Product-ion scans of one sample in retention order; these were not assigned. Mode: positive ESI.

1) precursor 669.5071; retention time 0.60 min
mass	norm. int.
457.9825	5
477.9844	16
520.0012	6
540.0024	23
541.0201	6
582.0157	10
602.0263	30
621.9446	6
622.0290	100
623.0297	12
624.0203	9
635.9297	6

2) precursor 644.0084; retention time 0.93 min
mass	norm. int.
260.9425	5
518.0052	14
538.0172	10
540.0000	5
562.0060	5
583.0191	5
602.0258	100
603.0222	9
639.9785	8
640.9882	5

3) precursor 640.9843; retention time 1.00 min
mass	norm. int.
168.0013	5
311.9514	5
352.0160	4
373.9656	5
455.9796	8
518.0027	16
535.9332	5
538.0004	11
540.0060	12
541.9929	4
562.0218	5
582.0206	15
583.0176	6
602.0201	100
603.0316	11
617.9249	6
617.9747	8
619.9616	9

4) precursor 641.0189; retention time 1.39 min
mass	norm. int.
268.9449	4
333.9206	4
338.2116	4
413.9841	5
455.9903	7
517.9945	12
522.0126	4
539.9986	6
542.0132	6
582.0055	10
602.0211	100
603.0319	16
619.9589	4

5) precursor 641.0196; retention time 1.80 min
mass	norm. int.
393.9663	5
517.9904	5
540.0000	4
542.0040	7
562.0038	6
582.0170	17
597.9727	4
602.0214	100
603.0231	11
619.9743	4
637.9794	7
641.0182	4

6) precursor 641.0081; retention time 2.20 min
mass	norm. int.
337.2101	4
371.9781	5
455.9907	4
518.0006	8
539.9972	6
541.9998	9
562.0125	8
582.0109	10
602.0218	100
603.0206	19
603.9969	4
604.0385	5
619.9660	5
637.9603	9

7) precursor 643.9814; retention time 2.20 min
mass	norm. int.
254.9231	6
339.2194	8
355.8493	6
366.9524	6
373.9644	6
423.9056	6
518.0101	9
519.9955	7
538.0174	12
540.0007	11
562.0081	7
562.9948	7
582.0138	15
602.0243	100
602.9832	6
603.0231	19
638.0085	5
639.9735	13

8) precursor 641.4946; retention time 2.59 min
mass	norm. int.
248.9769	6
289.9915	4
455.9888	5
501.9988	4
517.9996	15
538.0045	8
539.9889	5
540.0222	10
562.0048	10
582.0162	11
601.9459	4
602.0205	100
603.0210	17
604.0219	4
617.9777	8
619.9496	4
637.9763	6
639.9819	5

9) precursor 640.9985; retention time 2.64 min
mass	norm. int.
455.9805	9
457.9787	6
477.9955	5
518.0163	7
538.0154	4
540.0026	9
541.9973	4
562.0208	7
582.0212	14
602.0244	100
603.0286	11
604.0358	5
617.9686	5
637.9754	10

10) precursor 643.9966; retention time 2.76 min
mass	norm. int.
87.9881	6
247.9395	7
339.2216	5
393.9678	8
455.9944	8
459.9767	5
517.9979	11
540.0069	10
562.0140	9
582.0142	15
602.0236	100
603.0298	11
617.9633	6
619.9877	8
637.9590	7
639.9734	9

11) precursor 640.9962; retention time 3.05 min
mass	norm. int.
154.9855	5
328.0021	5
332.9486	9
337.2090	5
339.2190	9
371.9558	6
395.0150	5
455.9794	5
517.9991	11
539.9980	7
562.0091	8
563.0361	5
582.0148	14
601.9260	5
602.0231	100
603.0330	25
617.9542	5
620.9677	5
622.0266	6
637.9816	7
638.9734	5

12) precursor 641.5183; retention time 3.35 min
mass	norm. int.
327.1452	5
337.2080	8
455.9908	7
518.0101	10
538.0131	7
540.0046	9
562.0256	5
582.0148	22
599.9560	9
602.0189	100
603.0381	13
617.9713	9
619.9680	6
622.0255	5
637.9668	8
639.9733	6

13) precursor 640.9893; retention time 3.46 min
mass	norm. int.
311.0025	6
337.2012	4
373.9700	5
518.0073	15
538.0063	11
562.0035	6
582.0090	13
599.9601	6
602.0228	100
603.0220	14
637.9816	10
640.9913	5

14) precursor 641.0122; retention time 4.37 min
mass	norm. int.
245.9424	8
329.9596	6
373.9618	9
391.9749	6
393.9671	6
518.0286	7
518.9966	7
562.0179	10
582.0095	10
583.0320	7
602.0229	100
603.0325	14
619.9645	10
637.9763	17
641.0168	7

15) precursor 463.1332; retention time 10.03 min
mass	norm. int.
167.0564	5
207.0301	4
223.0648	44
224.0637	5
225.0426	100
226.0441	23
227.0287	10
266.9976	5
281.0499	13
283.0315	17
285.0092	14
299.0630	84
300.0629	33
301.0612	10
303.0238	5

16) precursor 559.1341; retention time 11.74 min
mass	norm. int.
224.0631	3
225.0540	3
227.0367	3
287.0048	3
299.0537	2
301.0629	5
356.0776	2
357.0618	3
358.0662	3
359.0547	2
559.1313	100

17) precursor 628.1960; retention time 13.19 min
mass	norm. int.
223.0648	50
225.0423	50
226.0437	21
227.0404	10
281.0476	15
285.0097	58
286.0121	17
297.0811	14
299.0624	71
300.0655	9
301.0692	8
303.0215	14
355.0698	100
356.0690	43
357.0719	26
359.0284	33
360.0289	12
361.0294	7
371.1041	19
373.0806	12
429.0929	9
625.0344	20

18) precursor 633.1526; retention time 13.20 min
mass	norm. int.
169.0571	1
223.0626	3
224.0603	2
225.0496	3
227.0415	2
228.0464	1
285.0108	2
286.0107	2
287.0088	2
299.0612	3
300.0636	2
301.0616	2
303.0573	1
355.0713	3
356.0718	3
357.0682	5
358.0720	1
359.0270	1
360.0277	1
361.0302	1
362.0249	1
633.1491	100

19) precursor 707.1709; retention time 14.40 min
mass	norm. int.
134.9803	3
184.0690	2
184.8911	2
223.0627	3
224.0638	3
225.0390	3
225.0658	3
286.0147	2
287.0076	4
299.0653	3
300.0594	4
301.0620	4
356.0721	4
357.0742	5
359.0064	2
359.0291	4
361.0329	3
374.0843	2
595.4681	4
596.4776	2
597.4834	2
707.1679	100

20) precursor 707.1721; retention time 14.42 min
mass	norm. int.
134.9826	1
223.0644	4
224.0612	1
225.0587	2
285.0186	1
286.0137	1
287.0066	2
299.0614	3
300.0608	2
301.0635	2
355.0728	3
356.0704	3
357.0701	7
358.0716	2
359.0296	3
360.0284	3
361.0287	4
373.0980	1
429.0968	1
431.0890	2
595.4534	2
707.1688	100

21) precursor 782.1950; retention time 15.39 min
mass	norm. int.
184.0719	70
224.0597	4
225.0644	6
286.0064	4
287.0053	4
298.0796	5
299.0578	6
355.0716	5
356.0773	16
357.0671	9
357.1046	4
359.0621	7
360.0232	8
363.0211	6
371.1003	5
430.0697	4
782.1917	100

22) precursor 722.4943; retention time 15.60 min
mass	norm. int.
148.9948	5
190.9080	6
383.1413	5
439.2039	34
495.2653	100
496.2654	32
497.2686	8
551.3279	78
552.3252	35
553.3314	5
607.3035	6
607.3851	66
608.3984	49
609.4034	5
663.4506	32
664.4549	17
685.4363	59

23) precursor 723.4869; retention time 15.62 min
mass	norm. int.
383.1467	5
439.2043	17
440.2076	6
495.2644	89
496.2675	27
551.3286	88
552.3333	32
553.3344	7
607.3911	60
608.3929	25
609.3993	6
663.4536	28
664.4561	14
665.4682	4
685.4335	100
686.3811	5
686.4423	22

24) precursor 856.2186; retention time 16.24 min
mass	norm. int.
223.0604	42
224.0601	17
225.0430	17
285.0128	28
287.0074	19
299.0602	53
300.0585	21
301.0620	47
355.0694	74
356.0700	90
357.0657	100
358.0678	60
359.0287	33
359.0678	42
360.0292	24
361.0242	45
362.0253	26
371.0999	19
372.0999	24
373.0927	28
374.0976	19
430.0923	22

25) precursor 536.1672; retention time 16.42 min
mass	norm. int.
147.0621	6
149.0396	10
167.0547	56
168.0520	9
223.0666	11
225.0411	6
239.0825	7
281.0537	12
282.2777	87
299.0622	100
299.3033	14
300.0595	40
301.0626	13
336.8029	12
343.8224	6
344.9782	20
345.9745	13
359.0251	10
381.7925	8
413.8084	6
415.0364	17
416.0354	10

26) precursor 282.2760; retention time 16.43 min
mass	norm. int.
100.0740	8
115.9632	32
116.9710	9
133.9745	12
148.9593	14
192.8722	12
200.8660	8
202.8686	9
208.8847	15
210.8826	40
215.8909	13
220.8709	10
225.8988	8
226.8995	17
228.8954	100
233.8990	33
235.8786	7
238.8811	13
243.8796	9
246.9058	34
251.9088	9
256.8909	18

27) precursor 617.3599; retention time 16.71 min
mass	norm. int.
150.9758	15
219.1749	100
220.1876	21
225.9547	15
259.1717	33
260.1778	20
333.9533	17
413.9699	23
415.9823	17
455.9857	30
475.9965	26
477.9940	35
540.0009	56
558.0096	17
615.5830	97

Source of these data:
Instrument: maXis
Run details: run type: blank
Study: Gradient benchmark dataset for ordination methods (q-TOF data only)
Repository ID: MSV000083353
